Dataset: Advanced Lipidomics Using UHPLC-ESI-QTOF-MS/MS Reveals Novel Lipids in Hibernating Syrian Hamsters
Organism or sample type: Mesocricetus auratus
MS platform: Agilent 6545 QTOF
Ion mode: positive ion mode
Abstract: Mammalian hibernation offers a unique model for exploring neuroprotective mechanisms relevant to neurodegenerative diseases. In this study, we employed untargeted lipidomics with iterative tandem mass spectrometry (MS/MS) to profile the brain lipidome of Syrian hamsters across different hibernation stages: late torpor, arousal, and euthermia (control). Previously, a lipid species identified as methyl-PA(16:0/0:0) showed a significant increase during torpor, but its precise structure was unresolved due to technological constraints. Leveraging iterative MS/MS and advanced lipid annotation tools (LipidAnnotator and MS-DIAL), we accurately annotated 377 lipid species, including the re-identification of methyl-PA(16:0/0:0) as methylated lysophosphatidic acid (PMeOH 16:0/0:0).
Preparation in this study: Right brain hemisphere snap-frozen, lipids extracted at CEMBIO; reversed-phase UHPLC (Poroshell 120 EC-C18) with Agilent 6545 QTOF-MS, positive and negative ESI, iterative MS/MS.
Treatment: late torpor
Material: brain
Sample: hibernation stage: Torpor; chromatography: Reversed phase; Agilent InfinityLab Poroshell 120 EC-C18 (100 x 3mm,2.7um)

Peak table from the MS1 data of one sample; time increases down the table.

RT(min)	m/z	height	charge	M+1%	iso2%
13.69	841.668	1.5e3	-	-	-
13.69	227.000	9.3e2	-	-	-
13.71	887.780	4.9e3	1	63	-
13.71	846.754	1.5e3	-	-	-
13.71	851.711	1.0e3	-	-	-
13.71	659.512	8.3e2	-	-	-
13.74	878.822	7.7e2	-	-	-
13.76	284.331	4.1e3	-	-	-
13.76	305.303	3.1e3	-	-	-
13.77	890.865	2.2e3	1	66	-
13.77	794.806	1.9e3	1	48	-
13.77	723.697	1.7e3	1	49	-
13.79	782.723	5.9e3	1	56	18
13.79	787.678	2.7e3	1	48	-
13.79	803.652	2.3e3	1	66	24
13.79	838.832	8.6e2	-	-	-
13.81	1113.951	8.9e2	1	77	-
13.82	767.723	9.1e2	-	-	-
13.84	808.738	3.3e3	-	-	-
13.84	829.667	1.2e3	1	54	-
13.84	908.831	9.7e2	1	71	-
13.84	493.025	9.7e2	-	-	-
13.86	813.693	1.6e3	1	58	-
13.86	932.921	1.2e3	1	62	-
13.86	855.684	1.0e3	1	55	-
13.87	834.754	2.4e3	-	-	-
13.87	839.710	1.3e3	1	65	-
13.87	926.800	9.3e2	-	-	-
13.87	392.989	7.8e2	-	-	-
13.89	967.828	4.5e3	1	74	25
13.89	403.361	2.3e3	-	-	-
13.89	128.125	1.3e3	-	-	-
13.89	927.808	9.9e2	-	-	-
13.89	931.755	9.5e2	1	64	-
13.91	901.797	2.6e3	1	67	-
13.91	198.993	1.3e3	-	-	-
13.91	735.733	1.1e3	-	-	-
13.91	892.877	9.0e2	1	66	-
13.91	949.783	8.8e2	-	-	-
13.91	948.779	8.8e2	-	-	-
